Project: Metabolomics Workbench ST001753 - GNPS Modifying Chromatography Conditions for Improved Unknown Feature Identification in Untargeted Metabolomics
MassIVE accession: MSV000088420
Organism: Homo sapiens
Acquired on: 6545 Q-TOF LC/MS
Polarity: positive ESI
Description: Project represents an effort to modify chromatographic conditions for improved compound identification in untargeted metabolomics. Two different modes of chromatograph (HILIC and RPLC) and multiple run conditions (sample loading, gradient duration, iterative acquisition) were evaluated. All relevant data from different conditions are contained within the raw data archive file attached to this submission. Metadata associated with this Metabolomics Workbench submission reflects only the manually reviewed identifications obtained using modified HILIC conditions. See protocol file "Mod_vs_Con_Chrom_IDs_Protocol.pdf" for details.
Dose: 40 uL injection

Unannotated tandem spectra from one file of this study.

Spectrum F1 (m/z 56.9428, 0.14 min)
55.9347 100%
55.9700 1%
56.0299 1%
56.9423 25%
56.9647 16%

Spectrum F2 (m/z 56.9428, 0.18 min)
55.9342 100%
56.0482 1%
56.9421 44%
56.9648 25%
57.0240 1%
57.0458 1%

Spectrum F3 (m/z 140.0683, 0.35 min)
51.9407 42%
53.0000 35%
54.9480 93%
55.9363 6%
55.9467 4%
57.9357 5%
67.9334 18%
68.9437 4%
83.9308 100%
94.0461 10%
95.9720 15%
96.0782 78%
111.9355 20%
121.9532 28%
140.0690 19%

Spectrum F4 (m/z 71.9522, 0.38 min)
40.0577 3%
40.1169 3%
42.0340 37%
44.0494 78%
44.0727 3%
44.7774 10%
55.9349 74%
56.0486 14%
57.0590 15%
71.9521 100%

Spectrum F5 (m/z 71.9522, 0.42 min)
41.0392 21%
42.0340 65%
42.0573 2%
44.0499 49%
55.0549 11%
55.9348 27%
56.2909 3%
69.8223 7%
71.9519 100%

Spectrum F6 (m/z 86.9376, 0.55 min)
42.9648 12%
45.0338 11%
53.9390 18%
55.9339 22%
56.9426 14%
58.0637 17%
59.0672 13%
69.9340 100%
70.9421 72%

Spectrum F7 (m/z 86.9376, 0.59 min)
40.9705 29%
42.9657 20%
45.0335 30%
53.9388 6%
55.9344 51%
57.9325 15%
58.9523 22%
59.0671 29%
69.9343 100%
70.9424 60%

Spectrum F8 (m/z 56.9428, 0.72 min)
42.0350 2%
56.9424 100%

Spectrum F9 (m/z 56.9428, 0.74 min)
55.9348 100%
56.9419 17%
56.9651 11%

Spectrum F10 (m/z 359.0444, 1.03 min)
96.9217 12%
138.0518 4%
180.9079 4%
182.8916 6%
187.0461 4%
199.9908 10%
204.0247 6%
211.0446 6%
243.0253 4%
255.0310 20%
257.0435 3%
269.0469 58%
271.0688 2%
301.0406 22%
301.9920 2%
315.0526 12%
315.7335 2%
359.0441 100%

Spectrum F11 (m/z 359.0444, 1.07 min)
96.9219 6%
114.8938 3%
177.0901 6%
178.0069 10%
199.9903 22%
204.0115 7%
255.0296 24%
257.0446 6%
269.0472 100%
283.0234 8%
301.0410 29%
313.0043 5%
315.0563 12%
359.0430 65%

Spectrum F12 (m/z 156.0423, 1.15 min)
82.0542 13%
110.0717 100%
110.1185 6%
112.0540 21%
156.0404 69%

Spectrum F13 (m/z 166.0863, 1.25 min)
58.0649 26%
98.0961 6%
122.0932 23%
166.0834 100%

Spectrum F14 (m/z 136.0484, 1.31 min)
94.0668 100%

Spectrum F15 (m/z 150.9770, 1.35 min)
58.9528 36%
60.9509 42%
61.0119 40%
70.0625 35%
71.0692 17%
76.0765 100%
79.0527 23%
82.0427 62%
102.0529 66%
104.9368 19%
104.9770 39%
123.0525 9%

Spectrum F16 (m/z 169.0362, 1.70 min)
43.0284 54%
44.0124 4%
53.0125 6%
55.0279 20%
69.0068 8%
70.0388 52%
96.0174 28%
98.0333 35%
99.0179 4%
109.0013 3%
124.0125 17%
126.0279 51%
141.0389 100%
151.0225 5%
152.0076 47%
169.0336 39%

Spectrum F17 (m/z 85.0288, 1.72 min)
40.9662 33%
41.0345 43%
42.0309 25%
43.0136 20%
43.0459 5%
44.9928 70%
56.0516 7%
56.9596 4%
57.0289 100%
57.0462 14%
66.0358 4%
67.0479 4%
68.0458 4%
69.0487 4%
70.0548 4%

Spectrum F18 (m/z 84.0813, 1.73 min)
41.0346 29%
42.0299 23%
43.0373 6%
44.0452 6%
54.0287 3%
55.0132 4%
55.0498 16%
56.0450 100%
57.0644 10%
65.0336 8%
67.0493 29%
68.0438 8%
69.0519 24%
82.0594 13%

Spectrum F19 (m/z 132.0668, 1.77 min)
42.0294 53%
43.0142 3%
44.0448 7%
45.0291 100%
56.0446 79%
58.0241 4%
58.0599 7%
60.0396 13%
74.0544 38%
86.0547 4%

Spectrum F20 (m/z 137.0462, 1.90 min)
55.0237 27%
67.0233 10%
82.0336 29%
83.0178 4%
91.0475 7%
92.0180 6%
92.0510 20%
94.0333 48%
110.0278 100%
119.0279 88%
120.0123 10%

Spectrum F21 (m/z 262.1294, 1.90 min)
57.0275 7%
69.0276 17%
72.0747 81%
84.0743 42%
85.0220 13%
87.0253 15%
97.0217 17%
102.0841 17%
114.0842 10%
118.0793 17%
127.0314 10%
130.0787 18%
143.0498 14%
150.0831 10%
161.0603 13%
198.1048 40%
216.1154 100%
244.1098 37%

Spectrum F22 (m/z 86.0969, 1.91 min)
41.0339 65%
42.0290 16%
43.0371 4%
43.0492 4%
44.0448 100%
56.0439 61%
57.0519 72%
58.0594 6%
69.0636 9%
70.0589 6%

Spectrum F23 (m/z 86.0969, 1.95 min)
41.0334 59%
42.0285 15%
43.0364 3%
44.0443 100%
56.0434 56%
57.0513 68%
58.0591 7%
69.0633 6%
70.0584 9%

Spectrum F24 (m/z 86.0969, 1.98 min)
41.0338 58%
42.0290 16%
43.0368 4%
44.0448 100%
56.0440 61%
57.0519 71%
58.0593 5%
69.0637 7%
70.0591 6%

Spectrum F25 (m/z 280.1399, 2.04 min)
69.0288 8%
72.0758 50%
84.0751 18%
85.0228 12%
97.0230 11%
102.0856 7%
113.0169 6%
114.0845 8%
118.0798 28%
127.0325 9%
130.0799 19%
161.0612 9%
196.0896 9%
198.1060 26%
216.1166 100%
234.1267 8%
244.1115 60%
262.1221 40%

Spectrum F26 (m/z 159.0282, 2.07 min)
56.0452 92%
58.0597 64%
59.0627 4%
68.9752 36%
70.0584 100%
71.0645 8%
85.0773 71%
85.1124 6%
86.0525 14%
98.9798 40%
110.9636 16%
113.0665 24%

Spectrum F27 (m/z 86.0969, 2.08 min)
41.0339 75%
42.0290 13%
43.0495 46%
44.0448 100%
56.0440 40%
57.0519 47%
58.0596 4%
69.0637 5%
70.0590 5%

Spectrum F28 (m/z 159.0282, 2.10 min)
43.0496 38%
45.0475 8%
54.0300 17%
60.0381 14%
68.0414 11%
68.9595 25%
68.9767 15%
70.0595 100%
72.0759 26%
74.0559 13%
86.0192 14%
86.0538 22%
86.0793 19%
96.0812 15%
114.0837 37%

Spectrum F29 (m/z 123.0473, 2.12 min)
51.0186 6%
67.0496 8%
77.0334 100%
78.0289 7%
80.0441 18%
95.0434 32%
123.0490 7%

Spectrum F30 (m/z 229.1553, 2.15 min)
58.0602 20%
59.0677 5%
60.0764 33%
70.0601 82%
98.0540 3%
114.0490 13%
124.0693 16%
142.0798 100%
170.0736 3%
